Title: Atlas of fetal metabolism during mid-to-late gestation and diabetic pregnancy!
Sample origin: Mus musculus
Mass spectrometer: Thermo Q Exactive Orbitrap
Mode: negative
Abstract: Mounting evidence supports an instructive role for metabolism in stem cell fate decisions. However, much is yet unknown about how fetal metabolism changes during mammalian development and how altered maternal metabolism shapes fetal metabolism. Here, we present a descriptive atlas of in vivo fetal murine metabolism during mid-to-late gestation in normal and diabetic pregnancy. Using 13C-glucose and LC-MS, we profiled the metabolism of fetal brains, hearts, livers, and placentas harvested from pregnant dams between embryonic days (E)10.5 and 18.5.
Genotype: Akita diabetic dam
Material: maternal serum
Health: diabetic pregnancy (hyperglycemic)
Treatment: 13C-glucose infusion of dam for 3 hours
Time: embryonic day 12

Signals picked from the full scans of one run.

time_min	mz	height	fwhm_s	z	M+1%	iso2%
5.92	179.034	2.6e4	37	-	-	-
5.92	178.042	2.1e4	35	-	-	-
5.92	265.043	1.7e4	28	-	-	-
5.97	184.060	7.1e4	96	-	-	-
5.97	160.006	3.4e4	49	-	-	-
5.97	869.608	3.3e4	31	-	-	-
5.97	212.022	2.7e4	22	-	-	-
5.97	235.952	2.0e4	35	-	-	-
5.97	243.086	2.0e4	53	-	-	-
5.97	170.081	2.0e4	59	-	-	-
5.97	283.077	1.9e4	34	-	-	-
5.97	215.103	1.6e4	16	-	-	-
5.97	155.106	1.6e4	28	-	-	-
5.97	377.140	1.5e4	44	-	-	-
6.02	202.047	2.9e5	28	1	10	-
6.02	391.153	2.1e5	25	1	17	-
6.02	383.121	1.5e5	16	1	19	-
6.02	182.935	1.4e5	99	-	-	-
6.02	151.060	1.4e5	28	1	18	12
6.02	153.026	8.1e4	31	-	-	-
6.02	242.040	7.3e4	31	-	-	-
6.02	334.101	6.2e4	19	-	-	-
6.02	305.010	6.1e4	28	-	-	-
6.02	342.133	4.9e4	28	-	-	-
6.02	312.119	4.9e4	16	-	-	-
6.02	336.897	4.3e4	41	-	-	-
6.02	413.134	4.0e4	31	-	-	-
6.02	114.018	3.7e4	41	-	-	-
6.02	184.951	3.4e4	34	-	-	-
6.02	218.021	3.2e4	31	-	-	-
6.02	182.998	3.2e4	22	-	-	-
6.02	324.071	3.0e4	25	-	-	-
6.02	263.099	2.9e4	19	-	-	-
6.02	405.102	2.7e4	16	-	-	-
6.02	399.095	2.4e4	13	-	-	-
6.02	356.082	2.1e4	16	-	-	-
6.02	320.088	2.1e4	25	-	-	-
6.02	309.006	2.0e4	50	-	-	-
6.02	178.016	1.9e4	34	-	-	-
6.02	174.076	1.9e4	28	-	-	-
6.02	229.070	1.9e4	59	-	-	-
6.02	335.901	1.2e4	19	-	-	-
6.07	182.956	1.1e5	38	-	-	-
6.07	132.028	1.0e5	56	-	-	-
6.07	182.955	1.0e5	78	-	-	-
6.07	252.108	9.4e4	22	-	-	-
6.07	277.085	9.2e4	22	1	17	-
6.07	182.899	8.9e4	12	-	-	-
6.07	966.344	7.6e4	25	3	113	-
6.07	354.030	6.8e4	25	-	-	-
6.07	362.076	6.6e4	22	-	-	-
6.07	140.070	6.4e4	99	-	-	-
6.07	128.009	5.4e4	28	-	-	-
6.07	869.909	3.5e4	28	-	-	-
6.07	178.053	2.4e4	25	-	-	-
6.07	141.065	2.2e4	28	-	-	-
6.07	310.128	2.0e4	25	-	-	-
6.07	209.065	2.0e4	22	-	-	-
6.07	163.038	1.9e4	28	-	-	-
6.07	94.982	1.7e4	31	-	-	-
6.13	229.047	2.9e5	25	1	6	-
6.13	966.455	1.0e5	28	3	97	-
6.13	341.170	9.1e4	22	1	19	-
6.13	159.076	5.4e4	28	-	-	-
6.13	339.191	5.3e4	19	-	-	-
6.13	215.091	5.2e4	35	-	-	-
6.13	869.709	4.4e4	31	2	61	-
6.13	182.929	4.3e4	74	-	-	-
6.13	220.081	4.0e4	28	-	-	-
6.13	230.102	3.4e4	19	-	-	-
6.13	180.534	3.1e4	19	-	-	-
6.13	349.080	2.9e4	16	-	-	-
6.13	360.142	2.7e4	19	-	-	-
6.13	361.173	2.5e4	19	-	-	-
6.13	251.076	2.4e4	16	-	-	-
6.13	233.065	1.8e4	22	-	-	-
6.13	86.023	1.4e4	19	-	-	-
6.13	112.039	1.4e4	28	-	-	-
6.13	308.012	1.4e4	22	-	-	-
6.18	158.117	1.1e5	25	-	-	-
6.18	205.070	1.1e5	25	-	-	-
6.18	137.035	7.1e4	15	-	-	-
6.18	193.070	6.2e4	28	-	-	-
6.18	966.232	5.6e4	28	3	176	-
6.18	346.160	4.1e4	22	-	-	-
6.18	869.508	3.9e4	28	2	102	-
6.18	120.065	2.9e4	25	-	-	-
6.18	171.076	2.9e4	75	-	-	-
6.18	290.087	2.8e4	28	-	-	-
6.18	870.109	2.7e4	25	-	-	-
6.18	283.067	2.7e4	22	-	-	-
6.18	304.100	2.6e4	22	-	-	-
6.18	169.049	2.5e4	25	-	-	-
6.18	244.118	2.4e4	31	-	-	-
6.18	171.040	2.3e4	31	-	-	-
6.18	292.150	2.2e4	12	-	-	-
6.18	83.012	1.8e4	22	-	-	-
6.18	203.103	1.7e4	12	-	-	-
6.18	294.100	1.5e4	16	-	-	-
6.18	122.031	1.2e4	19	-	-	-
6.23	220.118	1.9e5	25	-	-	-
6.23	164.037	1.3e5	19	-	-	-
6.23	99.044	8.9e4	28	-	-	-
6.23	185.005	4.0e4	22	-	-	-
6.23	201.123	3.9e4	22	-	-	-
6.23	327.158	2.9e4	22	-	-	-
6.23	226.107	2.3e4	63	-	-	-
6.23	224.998	1.9e4	12	-	-	-
6.23	159.039	1.7e4	19	-	-	-
6.23	132.065	1.6e4	19	-	-	-
6.23	160.096	1.5e4	19	-	-	-
6.23	139.036	1.4e4	19	-	-	-
6.23	174.945	1.3e4	25	-	-	-
6.23	162.039	1.2e4	25	-	-	-
6.28	172.956	2.3e5	38	-	-	-
6.28	300.038	1.0e5	68	-	-	-
6.28	347.057	7.7e4	19	-	-	-
6.28	245.113	7.5e4	19	-	-	-
6.28	141.015	5.4e4	25	-	-	-
6.28	175.060	4.2e4	35	-	-	-
6.28	869.809	4.2e4	31	-	-	-
6.28	224.055	3.7e4	19	-	-	-
6.28	182.946	3.7e4	35	-	-	-
6.28	182.974	3.6e4	35	-	-	-
6.28	436.120	3.3e4	16	-	-	-
6.28	305.098	2.9e4	25	-	-	-
6.28	384.179	2.6e4	13	-	-	-
6.28	173.956	2.5e4	38	-	-	-
6.28	182.976	2.3e4	19	-	-	-
6.28	197.956	1.9e4	44	-	-	-
6.28	138.940	1.7e4	22	-	-	-
6.28	160.948	1.6e4	38	-	-	-
6.28	127.050	1.5e4	25	-	-	-
6.28	231.086	1.4e4	22	-	-	-
6.28	166.060	1.4e4	19	-	-	-
6.33	100.984	2.9e5	280	-	-	-
6.33	287.051	2.0e5	25	-	-	-
6.33	195.074	9.3e4	19	-	-	-
6.33	182.971	8.5e4	41	-	-	-
6.33	206.045	8.2e4	50	-	-	-
6.33	250.035	6.7e4	50	-	-	-
6.33	184.966	5.5e4	28	-	-	-
6.33	298.912	3.6e4	41	-	-	-
6.33	154.946	3.0e4	41	-	-	-
6.33	257.075	2.4e4	19	-	-	-
6.33	140.977	2.3e4	28	-	-	-
6.33	134.971	2.3e4	38	-	-	-
6.33	262.122	2.3e4	16	-	-	-
6.33	166.956	2.1e4	35	-	-	-
6.33	184.968	2.1e4	25	-	-	-
6.33	192.086	1.9e4	19	-	-	-
6.33	272.018	1.7e4	19	-	-	-
6.33	204.912	1.7e4	16	-	-	-
6.39	163.023	2.9e5	40	-	-	-
6.39	183.030	1.1e5	84	-	-	-
6.39	122.966	7.6e4	41	-	-	-
6.39	103.002	7.2e4	40	-	-	-
6.39	258.920	6.8e4	59	-	-	-
6.39	276.930	6.1e4	47	-	-	-
6.39	308.994	4.7e4	16	-	-	-
6.39	173.081	4.7e4	28	-	-	-
6.39	188.938	3.7e4	25	-	-	-
6.39	135.069	3.5e4	19	-	-	-
6.39	194.939	2.5e4	22	-	-	-
6.39	135.022	2.4e4	25	-	-	-
6.39	257.923	2.1e4	35	-	-	-
6.39	275.934	1.9e4	28	-	-	-
6.39	259.920	1.4e4	19	-	-	-
6.44	102.054	4.8e5	25	1	4	-
6.44	303.057	3.7e5	16	1	14	-
6.44	197.021	2.7e5	25	-	-	-
6.44	189.002	1.4e5	16	-	-	-
6.44	191.055	1.2e5	34	-	-	-
6.44	367.064	1.1e5	16	-	-	-
6.44	333.067	9.7e4	16	-	-	-
6.44	378.107	5.7e4	16	-	-	-
6.44	331.052	5.4e4	13	-	-	-
6.44	167.012	5.4e4	13	-	-	-
6.44	316.979	5.2e4	25	-	-	-
6.44	184.986	4.2e4	40	-	-	-
6.44	251.002	3.4e4	13	-	-	-
6.44	184.952	3.2e4	47	-	-	-
6.44	340.985	3.0e4	13	-	-	-
6.44	135.033	2.9e4	19	-	-	-
6.44	347.083	2.7e4	13	-	-	-
6.44	166.012	2.2e4	13	-	-	-
6.44	123.900	1.8e4	22	-	-	-
6.49	359.047	9.5e4	16	-	-	-
6.49	182.992	8.9e4	19	-	-	-
6.49	211.000	5.6e4	34	-	-	-
6.49	246.960	3.4e4	159	-	-	-
6.49	329.123	2.3e4	47	-	-	-
6.55	142.916	3.3e5	22	-	-	-
6.55	140.918	3.3e5	22	-	-	-
6.55	224.978	1.5e5	13	-	-	-
6.55	316.002	9.1e4	16	-	-	-
6.55	318.000	8.9e4	16	-	-	-
6.55	332.858	7.0e4	15	-	-	-
6.55	330.860	6.7e4	15	-	-	-
6.55	253.883	6.4e4	15	-	-	-
6.55	205.538	6.2e4	15	-	-	-
6.55	228.086	4.6e4	28	-	-	-
6.55	255.016	4.0e4	16	-	-	-
6.55	339.000	3.9e4	13	-	-	-
6.55	182.980	3.2e4	38	-	-	-
6.60	139.042	2.2e5	44	-	-	-
6.60	138.038	1.5e5	50	-	-	-
6.60	214.955	1.5e5	13	-	-	-
6.60	167.042	1.1e5	21	-	-	-
6.60	305.044	9.3e4	55	-	-	-
6.60	433.062	6.2e4	24	-	-	-
6.60	255.880	6.1e4	13	-	-	-
6.60	376.864	6.0e4	12	-	-	-
6.60	135.045	5.6e4	37	-	-	-
6.60	374.867	4.9e4	12	-	-	-
6.60	256.878	4.8e4	13	-	-	-
6.60	204.029	4.3e4	16	-	-	-
6.60	150.047	2.8e4	25	-	-	-
6.65	138.874	4.2e5	21	-	-	-
6.65	136.876	3.7e5	25	-	-	-
6.65	181.070	3.0e5	21	1	15	-
6.65	239.114	2.6e5	21	-	-	-
6.65	182.824	1.8e5	18	-	-	-
6.65	168.017	1.8e5	25	-	-	-
6.65	292.004	1.6e5	21	-	-	-
6.65	290.006	1.5e5	25	-	-	-
6.65	269.014	1.5e5	18	-	-	-
6.65	267.017	1.4e5	15	-	-	-
6.65	140.871	1.2e5	21	-	-	-
6.65	196.073	1.1e5	18	-	-	-
6.65	180.826	9.4e4	18	-	-	-
6.65	329.921	9.1e4	12	-	-	-
6.65	184.821	8.9e4	15	-	-	-
6.65	146.081	7.2e4	21	-	-	-
6.65	267.991	6.7e4	18	-	-	-
6.65	282.118	6.6e4	24	-	-	-
6.65	185.020	5.9e4	18	-	-	-
6.65	349.962	5.7e4	12	-	-	-
6.65	110.974	5.2e4	21	-	-	-
6.65	256.058	5.2e4	18	-	-	-
6.65	176.903	4.9e4	12	-	-	-
6.65	297.072	4.7e4	15	-	-	-
6.65	124.013	4.0e4	19	-	-	-
6.65	209.069	4.0e4	12	-	-	-
6.70	96.957	3.2e5	15	-	-	-
6.70	330.917	3.2e5	15	1	26	42
6.70	286.911	3.1e5	12	-	-	-
6.70	209.933	3.0e5	12	-	-	-
6.70	360.028	2.7e5	18	1	33	103
6.70	247.092	2.7e5	15	-	-	-
6.70	650.136	2.3e5	18	1	40	-
6.70	312.907	2.2e5	12	1	25	42
6.70	285.044	2.2e5	15	-	-	-
6.70	272.053	1.9e5	21	-	-	-
6.70	202.996	1.8e5	18	-	-	-
6.70	239.002	1.7e5	12	-	-	-
6.70	166.996	1.3e5	21	-	-	-
6.70	288.908	1.3e5	9	-	-	-
6.70	273.100	1.3e5	18	-	-	-
6.70	168.835	1.2e5	43	-	-	-
6.70	368.046	1.2e5	15	-	-	-
6.70	130.956	1.1e5	18	-	-	-
6.70	172.829	1.1e5	30	-	-	-
6.70	166.962	1.1e5	21	-	-	-
6.70	366.048	1.1e5	18	-	-	-
6.70	196.832	8.4e4	21	-	-	-
6.70	362.954	8.4e4	12	-	-	-
6.70	330.018	8.3e4	12	-	-	-
6.70	686.112	7.8e4	15	-	-	-
6.70	232.923	7.4e4	9	-	-	-
6.70	332.016	7.3e4	15	-	-	-
6.70	187.090	6.9e4	24	-	-	-
6.70	311.911	6.5e4	12	-	-	-
6.70	204.994	6.4e4	12	-	-	-
6.70	274.050	5.7e4	15	-	-	-
6.70	120.011	5.7e4	18	-	-	-
6.70	293.053	5.3e4	18	-	-	-
6.70	222.054	5.1e4	15	-	-	-
6.70	238.006	4.3e4	12	-	-	-
6.70	406.900	3.9e4	18	-	-	-
6.70	320.091	3.5e4	12	-	-	-
6.75	250.092	4.3e5	18	-	-	-
6.75	245.042	4.2e5	31	1	24	30
6.75	283.113	4.1e5	18	1	28	-
6.75	160.060	2.5e5	18	-	-	-
6.75	225.064	2.5e5	15	-	-	-
6.75	158.032	2.3e5	15	-	-	-
6.75	256.112	2.3e5	18	-	-	-
6.75	170.832	2.2e5	21	-	-	-
6.75	220.057	2.0e5	12	-	-	-
6.75	286.069	2.0e5	18	-	-	-
6.75	316.079	1.9e5	15	-	-	-
6.75	251.095	1.8e5	18	-	-	-
6.75	152.882	1.8e5	30	-	-	-
6.75	220.936	1.6e5	21	-	-	-
6.75	253.102	1.5e5	15	-	-	-
6.75	306.012	1.5e5	30	-	-	-
6.75	318.009	1.5e5	15	-	-	-
6.75	97.003	1.4e5	18	-	-	-
6.75	361.005	1.4e5	12	-	-	-
6.75	285.119	1.4e5	18	-	-	-
6.75	351.056	1.3e5	18	-	-	-
6.75	98.954	1.3e5	21	-	-	-
6.75	348.086	1.2e5	21	-	-	-
6.75	252.099	1.2e5	24	-	-	-
6.75	282.032	1.2e5	15	-	-	-
6.75	189.087	1.1e5	36	-	-	-
6.75	162.067	1.0e5	18	-	-	-
6.75	96.981	8.8e4	18	-	-	-
6.75	292.089	8.6e4	12	-	-	-
6.75	289.079	8.5e4	12	-	-	-
6.75	236.076	7.4e4	18	-	-	-
6.75	313.055	7.2e4	12	-	-	-
6.75	214.048	7.0e4	12	-	-	-
6.75	373.075	7.0e4	18	-	-	-
6.75	210.841	6.6e4	24	-	-	-
6.75	100.969	6.3e4	18	-	-	-
6.75	364.033	5.6e4	12	-	-	-
6.75	174.827	4.7e4	15	-	-	-
6.80	233.077	2.4e5	12	-	-	-
6.80	257.053	2.0e5	15	-	-	-
6.80	218.940	1.9e5	27	-	-	-
6.80	275.053	1.7e5	27	-	-	-
6.80	325.025	1.6e5	18	-	-	-
6.80	176.008	1.5e5	12	-	-	-
6.80	72.942	1.3e5	12	-	-	-
6.80	209.029	1.3e5	33	-	-	-
6.80	98.939	1.2e5	24	-	-	-
6.80	289.049	9.9e4	21	-	-	-
6.80	72.008	8.9e4	18	-	-	-
6.80	98.992	7.9e4	18	-	-	-
6.80	263.074	7.1e4	15	-	-	-
6.80	157.049	7.0e4	96	-	-	-
6.80	289.061	6.9e4	81	-	-	-
6.80	258.056	6.1e4	27	-	-	-
6.80	259.050	5.8e4	18	-	-	-
6.80	310.926	5.2e4	12	-	-	-
6.85	96.958	3.4e5	21	-	-	-
6.85	96.993	3.0e5	18	-	-	-
6.85	133.050	2.3e5	27	-	-	-
6.85	298.113	2.0e5	33	-	-	-
6.85	304.015	1.8e5	33	-	-	-
6.85	306.099	1.6e5	12	-	-	-
6.85	299.023	1.5e5	12	-	-	-
6.85	110.897	1.1e5	30	-	-	-
6.85	118.035	1.1e5	28	-	-	-
6.85	161.007	1.1e5	34	-	-	-
6.85	323.078	1.1e5	24	-	-	-
6.85	304.133	1.0e5	24	-	-	-
6.85	98.991	9.7e4	21	-	-	-
6.85	157.086	9.6e4	21	-	-	-
6.85	315.092	9.6e4	15	-	-	-
6.85	118.083	8.7e4	12	-	-	-
6.85	154.879	7.4e4	24	-	-	-
6.85	102.018	7.3e4	48	-	-	-
6.85	181.027	6.7e4	27	-	-	-
6.85	154.927	5.8e4	21	-	-	-
6.90	195.121	3.8e5	12	1	24	16
6.90	265.996	3.8e5	21	-	-	-
6.90	263.998	3.7e5	24	-	-	-
6.90	195.042	3.0e5	21	-	-	-
6.90	218.128	1.4e5	49	-	-	-
6.90	274.976	1.1e5	12	-	-	-
6.90	201.100	6.3e4	21	-	-	-
6.90	260.933	5.7e4	18	-	-	-
6.95	375.113	4.5e5	21	-	-	-
6.95	403.052	4.0e5	15	-	-	-
6.95	387.111	3.8e5	18	1	41	-
6.95	399.093	2.7e5	15	-	-	-
6.95	378.123	2.6e5	12	1	41	23
6.95	376.116	2.5e5	21	-	-	-
6.95	388.123	2.2e5	18	-	-	-
6.95	377.119	2.0e5	21	-	-	-
6.95	150.885	1.9e5	33	-	-	-
6.95	392.128	1.7e5	18	-	-	-
6.95	115.002	1.6e5	83	-	-	-
6.95	391.108	1.3e5	12	-	-	-
6.95	96.921	1.2e5	30	-	-	-
6.95	96.980	1.0e5	33	-	-	-
6.95	299.116	7.8e4	18	-	-	-
7.01	216.946	3.8e5	18	-	-	-
7.01	195.124	3.3e5	24	-	-	-
7.01	381.133	3.2e5	18	1	29	-
7.01	196.063	2.1e5	33	-	-	-
7.01	121.040	2.0e5	18	-	-	-
7.01	212.019	2.0e5	15	-	-	-
7.01	280.063	1.8e5	15	-	-	-
7.01	177.039	1.6e5	111	-	-	-
7.01	409.100	1.4e5	15	-	-	-
7.01	190.533	1.3e5	27	-	-	-
7.01	108.900	1.3e5	30	-	-	-
7.01	170.056	1.2e5	31	-	-	-
7.01	340.144	9.2e4	12	-	-	-
7.01	197.986	7.3e4	12	-	-	-
7.01	288.119	6.9e4	15	-	-	-
7.01	316.113	6.6e4	12	-	-	-
7.06	221.090	4.7e5	40	-	-	-
7.06	379.144	4.2e5	52	-	-	-
7.06	372.128	4.1e5	49	-	-	-
7.06	214.990	4.1e5	49	-	-	-
